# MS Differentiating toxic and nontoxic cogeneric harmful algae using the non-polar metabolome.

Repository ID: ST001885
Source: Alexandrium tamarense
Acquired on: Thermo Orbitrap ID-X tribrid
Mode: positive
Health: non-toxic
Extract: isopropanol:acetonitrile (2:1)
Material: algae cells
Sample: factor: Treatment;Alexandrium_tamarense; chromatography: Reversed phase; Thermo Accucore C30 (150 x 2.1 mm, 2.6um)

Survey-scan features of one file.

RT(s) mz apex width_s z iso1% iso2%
263 1448.003 2.1e6 4 1 120 60
263 713.514 1.9e6 5 1 61 15
263 385.274 1.7e6 4 1 33 -
263 935.553 1.3e6 5 1 64 17
263 695.504 8.4e5 3 1 59 -
263 814.635 7.5e5 5 1 72 24
263 803.483 6.3e5 6 - - -
263 837.553 4.2e5 4 1 61 -
263 879.563 3.2e5 6 1 88 -
263 1443.048 3.2e5 6 1 133 94
264 715.566 2.0e6 4 1 44 12
264 751.470 1.6e6 6 1 61 13
264 800.619 9.5e5 4 1 47 -
264 371.316 8.8e5 47 1 40 -
264 786.603 6.2e5 3 1 39 -
264 698.539 1.0e6 4 1 44 -
264 773.591 3.3e5 6 1 37 -
265 391.284 2.1e6 24 1 29 -
265 1297.956 1.6e6 4 1 89 46
265 894.682 1.1e6 5 1 82 32
265 738.505 8.0e5 7 1 17 -
265 173.449 4.8e5 6 - - -
265 1016.755 4.3e5 4 1 68 -
265 1303.021 4.2e5 4 1 110 43
265 774.548 4.2e5 4 - - -
265 804.487 3.9e5 6 - - -
265 335.258 3.8e5 6 - - -
265 960.693 3.7e5 4 1 68 -
266 563.467 1.8e6 6 1 37 10
266 592.650 1.1e6 4 1 45 -
266 932.661 1.1e6 4 1 54 25
266 677.619 7.8e5 4 1 37 -
266 1325.003 7.3e5 4 1 93 40
266 635.572 7.0e5 7 1 53 -
266 1002.739 6.1e5 4 1 71 -
266 691.635 3.2e5 3 1 50 -
266 545.456 1.5e6 6 1 41 -
266 965.600 1.4e6 4 1 54 23
266 656.540 7.6e5 5 1 56 26
267 608.525 1.7e6 6 1 44 11
267 761.677 9.1e5 6 1 47 -
267 670.556 6.3e5 4 1 52 -
267 540.535 4.7e5 7 1 47 -
268 766.559 2.7e6 4 1 42 11
268 1147.909 2.4e6 5 1 74 33
268 733.645 9.5e5 5 1 57 16
268 494.566 8.5e5 5 1 33 -
268 774.573 5.9e5 6 1 55 -
268 848.625 3.7e5 5 1 76 -
268 749.533 3.3e5 4 1 47 -
268 691.562 5.5e5 4 1 34 -
268 601.423 4.8e5 6 1 40 -
268 577.519 3.6e5 4 1 48 -
269 1174.956 8.8e5 5 1 96 29
269 1365.055 7.5e5 4 1 84 46
269 1567.116 7.4e5 4 1 90 64
269 1180.021 5.3e5 4 1 94 56
269 1214.822 4.5e5 3 1 84 -
269 872.603 3.9e5 10 1 64 -
269 876.669 3.4e5 4 1 58 -
269 771.573 1.8e6 4 1 40 25
269 606.509 1.4e6 3 1 29 14
269 819.513 8.0e5 3 1 43 -
269 851.564 5.2e5 3 1 38 -
269 706.541 4.2e5 4 1 65 -
269 554.493 3.9e5 3 1 40 -
269 1202.003 3.8e5 3 1 73 -
269 431.384 3.6e5 6 - - -
270 656.525 1.8e6 3 1 39 26
270 846.609 1.0e6 4 1 54 24
270 1197.924 7.0e5 3 1 65 31
270 611.465 5.2e5 3 - - -
270 661.480 4.7e5 3 1 48 -
270 1098.715 4.6e5 6 1 74 19
270 821.610 3.5e5 3 - - -
271 369.352 1.2e6 6 1 33 -
271 657.520 1.0e6 4 1 43 -
271 668.525 1.0e6 5 1 42 -
271 1224.972 7.8e5 4 1 76 30
271 569.457 7.4e5 5 1 38 -
271 730.583 4.0e5 4 - - -
271 907.558 3.8e5 3 1 74 -
271 618.509 3.3e5 4 - - -
272 1221.924 2.3e6 4 1 91 40
272 682.541 2.0e6 5 1 52 13
272 1195.909 5.0e5 2 1 55 -
272 1009.626 4.3e5 7 1 95 -
272 1099.674 4.1e5 5 1 92 -
272 714.603 3.1e5 6 - - -
272 595.472 2.6e6 5 1 46 10
272 587.467 7.7e5 4 1 36 -
272 173.448 6.1e5 4 - - -
272 311.237 5.4e5 4 - - -
272 313.274 5.2e5 6 1 25 -
272 477.478 4.7e5 4 - - -
272 725.518 4.2e5 5 - - -
272 726.521 3.3e5 3 - - -
273 720.562 2.5e6 4 1 43 11
273 651.439 2.1e6 6 1 40 10
273 750.586 1.0e6 4 1 44 -
